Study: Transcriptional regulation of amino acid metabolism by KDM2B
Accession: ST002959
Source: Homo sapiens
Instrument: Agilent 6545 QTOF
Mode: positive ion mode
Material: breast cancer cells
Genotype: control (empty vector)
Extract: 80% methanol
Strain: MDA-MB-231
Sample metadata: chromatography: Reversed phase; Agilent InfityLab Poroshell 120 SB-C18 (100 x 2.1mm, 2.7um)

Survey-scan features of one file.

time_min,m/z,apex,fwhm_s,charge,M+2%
9.60,582.0647,1.5e5,5,2,-
9.61,375.0978,2.5e5,5,-,-
9.62,161.0956,2.8e5,6,-,-
9.62,167.0222,2.3e5,5,-,-
9.62,335.1049,2.1e5,6,-,-
9.63,377.2328,2.7e5,5,2,-
9.63,371.1952,1.5e5,5,-,-
9.64,316.2112,2.2e5,16,-,-
9.67,254.1018,9.1e5,4,1,-
9.67,282.1328,5.3e5,4,-,-
9.67,262.1643,4.5e5,13,1,-
9.67,290.1954,3.8e5,15,-,-
9.67,117.1021,3.5e5,88,-,-
9.67,290.5971,3.1e5,7,3,-
9.67,228.1354,2.3e5,5,-,-
9.68,663.3793,1.5e5,5,-,-
9.69,181.0704,5.0e5,9,-,-
9.69,213.1117,2.7e5,12,-,-
9.69,663.1292,2.1e5,5,2,-
9.72,195.0865,5.2e5,16,-,-
9.72,218.1381,2.0e5,6,-,-
9.72,390.2477,1.6e5,31,-,-
9.75,360.2368,3.0e5,16,1,-
9.75,513.1473,2.5e5,5,1,-
9.76,169.0853,7.7e5,5,-,-
9.76,134.9961,4.4e5,145,-,-
9.76,113.0597,4.3e5,6,-,-
9.76,141.0905,4.3e5,9,-,-
9.76,643.3406,3.5e5,4,2,-
9.77,232.1536,7.6e5,7,1,-
9.77,125.0958,6.6e5,16,-,-
9.77,204.1227,3.1e5,5,1,-
9.77,107.0857,1.5e5,21,-,-
9.79,208.1536,1.2e6,4,1,-
9.79,357.2347,1.0e6,4,2,-
9.79,131.1065,6.2e5,5,-,-
9.79,258.1694,4.1e5,6,-,-
9.79,246.2057,3.2e5,7,1,-
9.79,303.2268,2.3e5,5,-,-
9.80,151.1113,6.0e5,8,-,-
9.80,893.4787,5.2e5,6,2,-
9.80,186.1485,1.7e5,8,-,-
9.80,348.7219,1.6e5,4,-,-
9.80,696.4364,1.5e5,4,1,-
9.81,93.0701,2.5e5,9,-,-
9.81,213.1588,1.8e5,9,-,-
9.83,211.0948,2.6e5,11,-,-
9.83,404.2636,2.4e5,25,1,-
9.83,256.1534,1.7e5,6,-,-
9.83,153.1270,1.7e5,13,-,-
9.83,167.1063,1.7e5,6,-,-
9.85,348.2010,2.5e5,45,-,-
9.85,166.9844,2.3e5,6,-,-
9.85,86.0968,2.2e5,5,-,-
9.85,130.1588,2.2e5,114,-,-
9.86,86.0604,2.3e5,29,-,-
9.87,309.2277,6.8e5,4,1,-
9.87,376.2325,4.6e5,21,-,-
9.87,399.2460,2.2e5,4,2,-
9.89,555.2859,6.5e5,4,1,6
9.89,260.1847,6.3e5,11,1,-
9.89,215.1272,4.7e5,13,-,-
9.89,276.1795,4.0e5,16,-,-
9.89,248.1482,3.0e5,13,-,-
9.89,229.1428,2.3e5,7,-,-
9.89,250.1643,1.7e5,6,-,-
9.89,297.1196,1.6e5,4,2,-
9.92,172.1522,7.0e5,552,-,-
9.93,518.2596,8.0e5,5,2,-
9.93,868.1376,2.9e5,5,3,-
9.94,217.1426,1.2e6,6,1,-
9.94,189.1114,7.5e5,6,-,-
9.94,234.1695,1.8e5,4,-,-
9.95,203.1271,6.6e5,6,-,-
9.95,185.1168,2.2e5,3,-,-
9.96,243.0870,4.9e5,4,-,-
9.96,296.0832,4.2e5,4,-,-
9.96,768.4174,1.6e5,6,2,-
9.98,290.1589,3.1e5,16,1,-
9.98,153.0906,1.9e5,48,-,-
9.99,400.1206,6.5e5,5,1,-
9.99,377.0439,4.7e5,6,1,-
9.99,486.0058,1.5e5,5,1,-
10.02,379.2475,6.7e5,4,2,-
10.02,185.1642,2.5e5,28,-,-
10.02,183.1012,1.6e5,55,-,-
10.03,552.2894,1.1e6,4,3,-
10.03,827.9297,2.1e5,5,2,-
10.03,658.4108,1.9e5,4,1,-
10.03,388.2320,1.5e5,187,-,-
10.03,191.0235,1.5e5,246,-,-
10.06,213.1478,2.0e5,13,-,-
10.07,83.0860,4.4e5,166,-,-
10.07,316.2258,1.5e5,23,1,-
10.08,230.1744,3.0e5,13,-,-
10.08,421.2577,1.9e5,4,2,-
10.09,234.2059,3.0e5,3,-,-
10.09,169.0853,2.9e5,17,-,-
10.09,258.2058,2.1e5,13,-,-
10.11,195.1376,2.1e5,25,1,-
10.13,190.1435,3.8e5,5,-,-
10.13,173.1167,2.4e5,6,-,-
10.13,358.2214,1.5e5,47,-,-
10.13,607.3447,1.5e5,4,1,-
10.13,218.1743,1.5e5,5,-,-
10.16,478.1058,4.2e5,4,1,-
10.16,288.1948,2.7e5,118,-,-
10.19,425.7838,4.2e5,4,2,-
10.19,306.1906,3.1e5,18,1,-
10.19,652.8342,2.3e5,4,-,-
10.19,452.2016,2.0e5,4,1,-
10.19,207.1586,1.9e5,5,-,-
10.19,257.1377,1.6e5,23,-,-
10.19,180.1014,1.5e5,91,-,-
10.20,163.0750,1.2e6,11,-,-
10.20,334.2215,4.7e5,7,-,-
10.20,652.5829,2.1e5,4,2,-
10.20,903.4473,1.9e5,5,2,-
10.20,652.3320,1.8e5,4,1,-
10.21,200.1640,2.5e5,4,-,-
10.21,316.2111,1.6e5,7,-,-
10.22,262.1643,5.1e5,6,1,-
10.22,392.2529,2.8e5,4,1,-
10.22,241.1427,2.0e5,11,-,-
10.22,781.7498,2.0e5,5,3,-
10.22,300.1801,1.6e5,18,-,-
10.24,401.2605,3.9e5,5,2,-
10.25,304.2108,3.6e5,17,1,-
10.25,402.2475,1.9e5,46,1,-
10.26,465.2226,1.5e5,5,2,-
10.27,229.1906,2.1e5,4,-,-
10.28,374.2161,2.0e5,138,1,-
10.28,251.0459,1.6e5,10,1,-
10.29,200.1832,1.6e5,28,-,-
10.29,213.1591,1.5e5,10,-,-
10.32,241.2030,6.1e5,5,2,-
10.32,143.1428,4.5e5,4,-,-
10.32,129.1273,2.8e5,5,-,-
10.32,86.0968,2.3e5,21,-,-
10.32,214.1907,2.0e5,9,-,-
10.32,161.1533,1.8e5,5,-,-
10.32,206.2110,1.7e5,4,-,-
10.33,334.1848,3.9e5,12,1,-
10.33,126.1276,2.6e5,9,-,-
10.34,362.2162,4.4e5,19,1,-
10.37,225.0421,1.5e5,16,-,-
10.38,213.1957,2.7e5,9,-,-
10.39,234.1330,1.5e5,98,-,-
10.40,722.0215,1.5e5,4,3,-
10.41,423.2741,3.4e5,5,2,-
10.41,420.2589,3.3e5,9,1,-
10.41,189.1119,1.9e5,8,-,-
10.42,335.0102,4.2e5,5,-,-
10.42,392.2274,3.6e5,16,1,-
10.42,163.1325,2.4e5,60,-,-
10.42,203.1271,2.1e5,8,-,-
10.42,810.0633,1.9e5,5,3,-
10.45,456.1258,9.0e5,6,1,8
10.45,177.1483,4.0e5,6,-,-
10.45,271.2373,2.1e5,8,-,-
10.45,222.2057,2.1e5,5,-,-
10.47,264.1431,3.3e5,6,-,-
10.50,712.0608,1.8e5,4,3,-
10.50,304.1744,1.8e5,10,-,-
10.50,534.5487,1.7e5,4,-,-
10.50,534.2978,1.5e5,4,2,-
10.51,735.3640,2.8e5,4,3,-
10.52,394.2059,3.1e5,5,1,-
10.53,663.3647,1.8e5,6,3,-
10.54,227.1751,3.0e5,4,-,-
10.54,316.2111,1.8e5,10,-,-
10.55,528.1454,2.3e5,5,1,-
10.57,217.1365,2.9e5,4,-,-
10.58,448.2895,3.4e5,5,2,-
10.58,203.1210,2.9e5,4,1,-
10.58,334.2220,1.5e5,7,-,-
10.61,91.0564,3.1e5,13,-,-
10.61,445.2867,2.2e5,5,2,-
10.61,111.0805,1.9e5,79,-,-
10.63,260.1847,3.9e5,5,1,-
10.64,304.2108,3.1e5,16,1,-
10.64,575.8097,2.3e5,4,2,-
10.66,513.1474,2.1e5,5,1,-
10.66,330.2264,2.1e5,24,1,-
10.66,139.0749,1.7e5,16,-,-
10.67,242.1741,6.9e5,4,-,-
10.67,287.2320,4.4e5,5,-,-
10.67,160.0051,4.2e5,123,-,-
10.67,689.3500,3.2e5,4,-,-
10.67,222.2058,2.1e5,6,-,-
10.67,689.0997,2.0e5,5,2,-
10.67,248.1852,1.6e5,4,-,-
10.67,316.2264,1.5e5,4,-,-
10.69,177.1482,3.2e5,6,-,-
10.69,682.3297,2.6e5,6,2,-
10.70,201.1482,1.7e5,6,-,-
10.73,666.8801,3.2e5,4,2,-
10.73,494.2226,2.5e5,4,1,-
10.74,464.3723,4.4e5,531,-,-
10.76,261.2167,1.1e6,5,-,-
10.76,198.1484,1.0e6,5,-,-
10.76,230.1744,2.8e5,6,-,-
10.76,89.0794,2.8e5,191,-,-
10.76,344.2419,1.5e5,46,-,-
10.77,183.1489,3.8e5,7,1,-
10.77,153.1270,1.6e5,22,-,-
10.77,467.3013,1.6e5,5,2,-
10.78,456.1252,1.0e6,6,1,8
10.79,690.8832,4.5e5,6,2,-
10.79,737.8774,2.7e5,5,2,-
10.79,277.1276,1.7e5,4,-,-
10.80,322.1848,4.3e5,6,-,-
10.80,690.6320,3.0e5,5,2,-
10.80,334.1848,2.4e5,6,1,-
10.82,350.2166,4.5e5,6,1,-
10.84,147.1375,2.1e5,71,-,-
10.84,255.1692,1.8e5,4,1,-
10.84,762.9340,1.5e5,4,2,-
10.86,778.4445,1.8e5,4,2,-
10.86,480.7442,1.5e5,5,2,-
10.87,472.2312,6.0e5,4,2,-
10.90,316.2112,2.0e5,37,-,-
10.91,864.4857,4.9e5,4,2,-
10.92,213.1958,1.4e6,8,1,-
10.92,200.1640,3.0e5,6,-,-
10.93,472.1196,1.8e5,5,1,-
10.95,679.4360,1.2e6,4,1,10
10.95,160.0424,8.5e5,4,-,-
10.95,478.1063,7.4e5,4,1,7
10.95,380.1633,5.2e5,5,1,-
10.95,297.0892,4.6e5,4,1,-
10.95,340.2218,3.6e5,5,2,-
10.95,510.0445,2.0e5,4,-,-
10.95,501.1835,1.6e5,4,-,-
10.95,779.7898,1.6e5,4,-,-
10.95,489.3126,1.5e5,5,2,-
10.96,335.1049,8.6e5,5,1,-
10.96,823.4346,2.4e5,4,1,-
10.96,352.1318,2.0e5,4,-,-
10.96,404.2636,1.9e5,28,1,-
10.96,780.1902,1.5e5,5,-,-
10.98,219.0470,1.4e6,7,1,5
10.98,264.1045,1.0e6,6,1,5
10.98,425.1366,1.9e5,6,-,-
10.98,251.0731,1.5e5,6,-,-
11.02,211.1324,1.5e5,87,-,-
11.02,364.2315,1.5e5,22,1,-
11.04,342.2633,1.5e5,4,-,-
11.06,220.1537,3.4e5,6,-,-
11.06,299.2322,2.4e5,6,-,-
11.06,231.1586,1.9e5,6,-,-
11.06,153.0906,1.5e5,6,-,-
11.08,117.0910,1.2e6,59,-,-
11.08,663.8602,8.9e5,4,2,-
11.08,663.6088,7.5e5,4,2,-
11.08,884.4733,7.1e5,5,3,-
11.08,185.1531,4.0e5,6,-,-
11.08,227.1272,3.5e5,8,-,-
11.08,233.1167,2.6e5,6,-,-
11.08,167.1425,2.5e5,4,-,-
11.08,230.2108,1.8e5,5,-,-
11.10,202.1797,7.0e5,4,-,-
11.11,425.1365,2.2e5,5,-,-
11.13,274.2007,5.6e5,5,1,-
11.13,243.1584,3.4e5,6,-,-
11.13,229.1428,3.3e5,8,-,-
11.13,246.1692,2.1e5,12,-,-
11.17,867.9206,1.6e5,4,-,-
11.19,204.1227,9.7e5,5,1,-
11.19,113.0597,8.3e5,5,-,-
11.19,255.1693,6.7e5,5,1,-
11.19,292.1748,1.9e5,8,-,-
11.19,766.6979,1.8e5,8,-,-
11.22,179.1061,1.2e6,4,-,-
11.22,196.1328,4.8e5,6,-,-
11.22,224.1640,1.8e5,4,-,-
11.23,220.1537,1.2e6,5,1,-
11.23,203.1271,4.8e5,5,-,-
11.23,217.1426,3.4e5,5,-,-
11.23,248.1852,1.5e5,6,-,-
11.24,231.1588,8.9e5,5,-,-
11.24,260.1848,5.2e5,6,-,-
11.24,137.0958,2.4e5,13,-,-
11.24,416.2647,1.7e5,12,-,-
11.24,905.9172,1.5e5,8,-,-
11.25,463.2063,2.8e5,14,1,-
11.25,153.0906,1.7e5,24,-,-
11.25,508.2648,1.5e5,13,-,-
11.26,276.2165,1.8e5,4,-,-
11.28,295.0958,1.8e5,5,1,-
11.28,183.1012,1.7e5,13,-,-
11.30,699.8829,8.5e5,4,2,-
11.31,181.0380,5.0e5,102,-,-
11.31,162.9887,1.7e5,56,-,-
11.32,365.2536,2.4e5,5,-,-
11.32,337.2223,2.0e5,4,-,-
11.32,766.8524,1.7e5,6,-,-
11.35,183.1489,5.7e5,6,1,-
11.35,276.1798,4.9e5,6,1,-
11.35,1020.0435,3.0e5,8,1,-
11.35,304.2108,2.8e5,7,1,-
11.35,241.1426,1.7e5,8,-,-
11.36,105.0719,4.1e5,74,-,-
11.36,816.2360,2.6e5,5,-,-
11.36,1019.7895,2.5e5,7,2,-
11.36,816.4361,2.1e5,8,-,-
11.36,255.1586,2.0e5,12,-,-
11.36,816.0342,1.8e5,7,-,-
11.37,1020.5460,1.6e5,6,-,-
11.38,367.1313,1.2e6,4,1,4
11.38,819.2477,1.6e5,5,-,-
11.38,910.0502,1.6e5,7,-,-
11.39,235.1437,4.4e5,4,-,-
11.39,157.1219,2.7e5,9,-,-
11.39,818.9474,2.2e5,6,-,-
11.39,909.8285,1.9e5,5,-,-
11.41,351.2121,2.8e5,4,2,-
11.41,714.8937,2.3e5,4,-,-
11.41,362.7507,1.9e5,5,2,-
11.41,390.2476,1.7e5,38,-,-
11.41,952.4092,1.6e5,12,-,-
11.42,243.2060,7.6e5,5,1,-
11.42,779.4281,3.6e5,6,-,-
11.42,169.1219,3.6e5,39,-,-
11.42,959.6742,3.0e5,4,-,-
11.42,819.1476,2.3e5,6,-,-
11.42,959.8781,2.2e5,4,-,-
11.42,959.4766,2.1e5,5,1,-
11.42,960.0762,2.1e5,4,-,-
11.42,960.2765,1.6e5,4,-,-
11.43,846.1651,3.7e5,11,-,-
11.43,952.5177,2.2e5,6,-,-
11.43,207.1374,2.0e5,5,-,-
11.43,744.7683,2.0e5,6,-,-
11.43,659.8237,1.7e5,7,-,-
11.43,1071.5820,1.7e5,6,-,-
11.44,87.0809,1.3e6,6,-,-
11.44,183.1352,1.0e6,4,1,-
11.44,206.2110,9.2e5,5,-,-
11.44,119.1067,5.1e5,4,-,-
11.44,779.6078,4.3e5,5,-,-
11.44,857.3695,3.2e5,8,-,-
11.44,705.2211,2.7e5,8,-,-
11.44,819.3469,1.6e5,6,-,-
11.44,321.2994,1.5e5,3,-,-
11.45,227.2109,1.0e6,5,-,-
11.45,101.0962,5.2e5,109,-,-
11.45,769.3319,4.2e5,11,-,-
11.45,857.4695,2.9e5,9,-,-
11.45,237.1477,2.2e5,8,-,-
11.45,939.8479,2.0e5,11,-,-
11.46,645.3722,4.5e5,4,2,-
11.46,163.1113,4.4e5,6,1,-
11.46,857.2687,2.9e5,7,2,-
11.46,268.2009,2.5e5,4,-,-
11.46,910.2670,2.4e5,6,2,-
11.46,460.2913,1.6e5,8,-,-
11.46,952.7419,1.6e5,11,-,-
11.48,214.0889,1.5e6,6,1,-
11.48,845.9651,4.0e5,3,-,-
11.48,846.3631,2.3e5,6,-,-
11.48,845.7622,2.2e5,7,-,-
11.48,231.1155,2.1e5,6,-,-
11.48,728.8168,2.0e5,4,-,-
11.48,569.9812,1.9e5,5,3,-
11.48,728.6163,1.9e5,5,-,-
11.48,728.4161,1.9e5,5,-,-
11.48,705.3897,1.9e5,6,-,-
11.48,940.0721,1.7e5,10,-,-
11.48,225.1117,1.6e5,5,-,-
11.49,714.9752,1.5e5,6,-,-
11.50,213.1957,1.4e6,6,-,-
11.52,383.1805,3.4e5,7,1,-
11.52,428.2382,2.8e5,6,1,-
11.52,114.0551,2.5e5,15,-,-
11.52,400.2066,2.5e5,6,1,-
11.52,705.4716,1.5e5,8,-,-
11.53,769.1497,3.6e5,8,-,-
11.53,846.0662,2.8e5,10,-,-
11.53,144.0652,1.5e5,16,-,-
11.55,155.1063,1.2e6,6,1,-
11.55,165.0907,3.1e5,6,-,-
11.55,714.7263,1.9e5,8,-,-
11.56,288.2157,2.1e5,3,-,-
11.56,127.0388,1.8e5,4,-,-
11.57,705.1373,2.3e5,11,-,-
11.57,127.1117,1.9e5,12,-,-
11.57,769.5140,1.8e5,14,-,-
11.57,842.2443,1.5e5,6,-,-
11.58,163.1325,2.0e5,9,-,-
11.59,153.1270,1.7e5,8,-,-
11.61,276.2164,2.1e5,5,-,-
11.61,845.9626,1.7e5,8,-,-
11.62,183.1489,6.6e5,6,1,-
11.62,231.1587,4.0e5,6,-,-
11.62,311.1476,1.5e5,4,-,-
11.63,294.2419,1.9e5,4,-,-
11.68,288.1948,2.1e5,7,-,-
11.68,504.3186,1.5e5,7,1,-
11.71,134.1042,5.1e5,81,-,-
